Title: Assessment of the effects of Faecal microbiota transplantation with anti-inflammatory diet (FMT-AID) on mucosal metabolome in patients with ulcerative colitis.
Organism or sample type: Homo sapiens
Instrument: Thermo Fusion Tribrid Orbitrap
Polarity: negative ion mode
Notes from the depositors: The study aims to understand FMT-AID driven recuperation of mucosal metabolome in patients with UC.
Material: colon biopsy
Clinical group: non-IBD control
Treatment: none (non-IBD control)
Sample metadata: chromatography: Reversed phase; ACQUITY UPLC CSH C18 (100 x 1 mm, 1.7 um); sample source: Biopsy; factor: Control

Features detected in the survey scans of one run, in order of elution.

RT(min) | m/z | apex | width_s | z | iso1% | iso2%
12.12 | 248.073 | 1.4e4 | 25 | - | - | -
12.12 | 295.609 | 1.2e4 | 12 | - | - | -
12.12 | 240.929 | 1.1e4 | 64 | - | - | -
12.12 | 526.849 | 1.1e4 | 21 | - | - | -
12.12 | 164.998 | 1.0e4 | 21 | - | - | -
12.12 | 430.860 | 1.0e4 | 53 | - | - | -
12.12 | 282.029 | 9.8e3 | 32 | - | - | -
12.12 | 271.228 | 9.6e3 | 53 | - | - | -
12.15 | 232.915 | 6.3e4 | 76 | - | - | -
12.15 | 266.036 | 4.6e4 | 27 | - | - | -
12.15 | 306.919 | 2.7e4 | 64 | - | - | -
12.15 | 284.878 | 2.4e4 | 25 | - | - | -
12.15 | 280.938 | 1.9e4 | 48 | - | - | -
12.15 | 436.877 | 1.9e4 | 34 | - | - | -
12.15 | 100.935 | 1.8e4 | 37 | - | - | -
12.15 | 100.926 | 1.7e4 | 53 | - | - | -
12.15 | 130.947 | 1.7e4 | 28 | - | - | -
12.15 | 394.892 | 1.6e4 | 39 | - | - | -
12.15 | 245.565 | 1.6e4 | 23 | - | - | -
12.15 | 254.073 | 1.6e4 | 16 | - | - | -
12.15 | 115.923 | 1.6e4 | 30 | - | - | -
12.15 | 362.873 | 1.3e4 | 46 | - | - | -
12.15 | 174.961 | 1.2e4 | 28 | - | - | -
12.15 | 504.865 | 1.2e4 | 23 | - | - | -
12.15 | 327.921 | 1.2e4 | 41 | - | - | -
12.15 | 251.031 | 1.2e4 | 20 | - | - | -
12.15 | 247.065 | 1.1e4 | 23 | - | - | -
12.15 | 314.055 | 1.1e4 | 32 | - | - | -
12.15 | 334.907 | 9.5e3 | 20 | - | - | -
12.15 | 566.835 | 9.2e3 | 25 | - | - | -
12.15 | 203.995 | 9.0e3 | 12 | - | - | -
12.15 | 296.617 | 8.3e3 | 16 | - | - | -
12.18 | 202.997 | 1.0e5 | 27 | 2 | 20 | -
12.18 | 231.052 | 5.9e4 | 25 | - | - | -
12.18 | 267.044 | 5.3e4 | 25 | 2 | 26 | -
12.18 | 192.993 | 4.9e4 | 30 | - | - | -
12.18 | 300.902 | 4.5e4 | 55 | - | - | -
12.18 | 185.911 | 2.9e4 | 30 | - | - | -
12.18 | 233.057 | 2.5e4 | 32 | - | - | -
12.18 | 514.894 | 2.5e4 | 43 | - | - | -
12.18 | 259.934 | 2.0e4 | 50 | - | - | -
12.18 | 294.885 | 1.6e4 | 62 | - | - | -
12.18 | 452.923 | 1.5e4 | 39 | - | - | -
12.18 | 182.900 | 1.4e4 | 52 | - | - | -
12.18 | 202.961 | 1.4e4 | 55 | - | - | -
12.18 | 266.053 | 1.3e4 | 20 | - | - | -
12.18 | 166.998 | 1.2e4 | 28 | - | - | -
12.18 | 299.919 | 1.1e4 | 96 | - | - | -
12.18 | 379.922 | 1.1e4 | 23 | - | - | -
12.18 | 318.875 | 1.0e4 | 21 | - | - | -
12.18 | 396.877 | 1.0e4 | 27 | - | - | -
12.18 | 257.919 | 1.0e4 | 37 | - | - | -
12.18 | 644.852 | 1.0e4 | 25 | - | - | -
12.18 | 638.835 | 1.0e4 | 11 | - | - | -
12.18 | 122.975 | 9.4e3 | 37 | - | - | -
12.18 | 184.950 | 8.8e3 | 34 | - | - | -
12.18 | 319.890 | 8.5e3 | 18 | - | - | -
12.18 | 197.963 | 7.5e3 | 20 | - | - | -
12.21 | 140.986 | 9.7e4 | 60 | - | - | -
12.21 | 446.906 | 5.2e4 | 43 | - | - | -
12.21 | 238.932 | 3.6e4 | 66 | - | - | -
12.21 | 368.890 | 3.1e4 | 48 | - | - | -
12.21 | 270.971 | 2.6e4 | 32 | - | - | -
12.21 | 266.018 | 2.4e4 | 28 | - | - | -
12.21 | 576.864 | 2.2e4 | 30 | - | - | -
12.21 | 142.929 | 1.8e4 | 55 | - | - | -
12.21 | 240.075 | 1.6e4 | 21 | - | - | -
12.21 | 258.021 | 1.6e4 | 30 | - | - | -
12.21 | 302.899 | 1.4e4 | 68 | - | - | -
12.21 | 246.062 | 1.2e4 | 20 | - | - | -
12.21 | 236.026 | 1.1e4 | 9 | - | - | -
12.21 | 442.894 | 9.2e3 | 23 | - | - | -
12.21 | 498.848 | 9.1e3 | 36 | - | - | -
12.21 | 177.903 | 8.7e3 | 30 | - | - | -
12.24 | 215.922 | 1.1e5 | 28 | - | - | -
12.24 | 188.903 | 1.5e4 | 41 | - | - | -
12.24 | 253.919 | 1.4e4 | 69 | - | - | -
12.24 | 266.538 | 1.2e4 | 18 | - | - | -
12.24 | 216.922 | 1.1e4 | 30 | - | - | -
12.24 | 259.010 | 1.1e4 | 16 | - | - | -
12.24 | 241.012 | 8.7e3 | 32 | - | - | -
12.27 | 104.954 | 5.8e4 | 84 | - | - | -
12.27 | 306.938 | 2.1e4 | 39 | - | - | -
12.27 | 207.968 | 1.9e4 | 46 | - | - | -
12.27 | 374.907 | 1.4e4 | 39 | - | - | -
12.27 | 130.947 | 1.3e4 | 32 | - | - | -
12.27 | 112.972 | 1.1e4 | 62 | - | - | -
12.27 | 174.982 | 9.2e3 | 14 | - | - | -
12.27 | 249.964 | 7.4e3 | 27 | - | - | -
12.30 | 228.960 | 3.4e4 | 48 | - | - | -
12.30 | 150.983 | 2.2e4 | 39 | - | - | -
12.30 | 582.881 | 1.2e4 | 37 | - | - | -
12.30 | 339.878 | 1.1e4 | 43 | - | - | -
12.30 | 130.957 | 8.2e3 | 14 | - | - | -
12.30 | 272.899 | 8.0e3 | 12 | - | - | -
12.32 | 308.916 | 8.7e3 | 41 | - | - | -
12.32 | 178.963 | 8.1e3 | 27 | - | - | -
12.32 | 296.890 | 7.3e3 | 27 | - | - | -
12.35 | 91.013 | 3.2e4 | 20 | - | - | -
12.35 | 323.029 | 1.8e4 | 57 | - | - | -
12.35 | 370.887 | 1.1e4 | 39 | - | - | -
12.35 | 299.924 | 9.8e3 | 43 | - | - | -
12.35 | 110.985 | 8.9e3 | 44 | - | - | -
12.35 | 290.874 | 7.8e3 | 20 | - | - | -
12.35 | 136.040 | 6.5e3 | 11 | - | - | -
12.38 | 322.114 | 2.3e4 | 62 | - | - | -
12.38 | 136.964 | 1.8e4 | 62 | - | - | -
12.38 | 130.948 | 1.2e4 | 12 | - | - | -
12.38 | 243.890 | 9.3e3 | 21 | - | - | -
12.38 | 331.846 | 9.2e3 | 21 | - | - | -
12.41 | 121.944 | 2.9e4 | 78 | - | - | -
12.41 | 92.928 | 2.6e4 | 55 | - | - | -
12.41 | 233.861 | 1.3e4 | 41 | - | - | -
12.41 | 329.849 | 9.6e3 | 37 | - | - | -
12.41 | 438.567 | 8.8e3 | 50 | - | - | -
12.41 | 240.081 | 8.0e3 | 32 | - | - | -
12.41 | 181.977 | 8.0e3 | 32 | - | - | -
12.41 | 136.932 | 7.6e3 | 11 | - | - | -
12.41 | 298.944 | 7.5e3 | 20 | - | - | -
12.41 | 235.858 | 7.5e3 | 25 | - | - | -
12.41 | 357.922 | 7.5e3 | 27 | - | - | -
12.44 | 166.924 | 5.7e4 | 84 | - | - | -
12.44 | 136.863 | 1.7e4 | 27 | - | - | -
12.44 | 116.926 | 1.3e4 | 62 | - | - | -
12.44 | 346.056 | 1.2e4 | 36 | - | - | -
12.44 | 195.953 | 1.1e4 | 43 | - | - | -
12.44 | 254.991 | 9.5e3 | 20 | - | - | -
12.44 | 289.895 | 7.7e3 | 20 | - | - | -
12.44 | 181.917 | 7.5e3 | 16 | - | - | -
12.44 | 109.029 | 5.6e3 | 21 | - | - | -
12.47 | 119.947 | 7.2e4 | 78 | - | - | -
12.47 | 119.907 | 3.0e4 | 77 | - | - | -
12.47 | 174.887 | 2.3e4 | 62 | - | - | -
12.47 | 289.934 | 1.6e4 | 60 | - | - | -
12.47 | 281.864 | 1.2e4 | 41 | - | - | -
12.47 | 257.007 | 1.1e4 | 68 | - | - | -
12.47 | 176.884 | 8.4e3 | 43 | - | - | -
12.47 | 84.990 | 5.9e3 | 20 | - | - | -
12.50 | 138.980 | 2.7e4 | 75 | - | - | -
12.50 | 165.894 | 1.6e4 | 73 | - | - | -
12.50 | 279.867 | 1.4e4 | 39 | - | - | -
12.50 | 226.996 | 1.2e4 | 66 | - | - | -
12.50 | 116.914 | 9.7e3 | 78 | - | - | -
12.50 | 159.979 | 7.1e3 | 16 | - | - | -
12.53 | 211.918 | 5.1e4 | 55 | - | - | -
12.53 | 201.889 | 2.7e4 | 37 | - | - | -
12.53 | 219.952 | 2.6e4 | 64 | - | - | -
12.53 | 342.060 | 1.9e4 | 62 | - | - | -
12.53 | 271.929 | 1.4e4 | 59 | - | - | -
12.53 | 349.907 | 8.4e3 | 39 | - | - | -
12.53 | 222.886 | 8.3e3 | 20 | - | - | -
12.53 | 324.529 | 8.3e3 | 9 | - | - | -
12.53 | 213.880 | 8.1e3 | 44 | - | - | -
12.56 | 91.005 | 4.6e4 | 21 | - | - | -
12.56 | 203.886 | 1.7e4 | 36 | - | - | -
12.56 | 94.925 | 1.7e4 | 60 | - | - | -
12.56 | 154.898 | 1.3e4 | 53 | - | - | -
12.56 | 171.831 | 1.2e4 | 28 | - | - | -
12.56 | 362.051 | 8.7e3 | 43 | - | - | -
12.56 | 316.532 | 8.0e3 | 48 | - | - | -
12.56 | 269.838 | 7.9e3 | 25 | - | - | -
12.56 | 784.151 | 7.5e3 | 9 | - | - | -
12.56 | 223.840 | 7.5e3 | 36 | - | - | -
12.59 | 177.957 | 3.1e4 | 66 | - | - | -
12.59 | 547.957 | 2.6e4 | 30 | - | - | -
12.59 | 127.870 | 9.8e3 | 53 | - | - | -
12.59 | 131.951 | 9.8e3 | 41 | - | - | -
12.59 | 271.835 | 7.8e3 | 23 | - | - | -
12.59 | 261.939 | 7.3e3 | 52 | - | - | -
12.59 | 167.928 | 6.8e3 | 18 | - | - | -
12.62 | 136.863 | 2.4e4 | 7 | - | - | -
12.62 | 213.915 | 1.8e4 | 50 | - | - | -
12.62 | 351.905 | 1.3e4 | 50 | - | - | -
12.62 | 135.895 | 1.3e4 | 70 | - | - | -
12.62 | 187.874 | 1.2e4 | 59 | - | - | -
12.62 | 157.863 | 9.9e3 | 7 | - | - | -
12.62 | 561.973 | 8.1e3 | 14 | - | - | -
12.62 | 219.863 | 6.9e3 | 18 | - | - | -
12.65 | 267.848 | 4.8e4 | 57 | - | - | -
12.65 | 136.892 | 3.6e4 | 69 | - | - | -
12.65 | 160.842 | 2.7e4 | 64 | - | - | -
12.65 | 193.952 | 2.4e4 | 57 | - | - | -
12.65 | 222.950 | 1.8e4 | 64 | - | - | -
12.65 | 229.012 | 1.1e4 | 73 | - | - | -
12.65 | 222.985 | 8.8e3 | 34 | - | - | -
12.65 | 160.070 | 7.6e3 | 12 | - | - | -
12.68 | 265.851 | 6.8e4 | 57 | - | - | -
12.68 | 257.819 | 5.3e4 | 39 | - | - | -
12.68 | 255.822 | 5.3e4 | 50 | - | - | -
12.68 | 221.843 | 4.1e4 | 53 | - | - | -
12.68 | 207.837 | 4.0e4 | 52 | - | - | -
12.68 | 134.866 | 3.3e4 | 64 | - | - | -
12.68 | 222.947 | 8.6e3 | 60 | - | - | -
12.68 | 281.854 | 7.4e3 | 59 | - | - | -
12.71 | 219.845 | 5.5e4 | 60 | - | - | -
12.71 | 217.866 | 4.0e4 | 55 | - | - | -
12.71 | 91.013 | 3.4e4 | 34 | - | - | -
12.71 | 169.833 | 3.4e4 | 44 | - | - | -
12.71 | 315.833 | 3.0e4 | 60 | - | - | -
12.71 | 317.830 | 2.3e4 | 44 | - | - | -
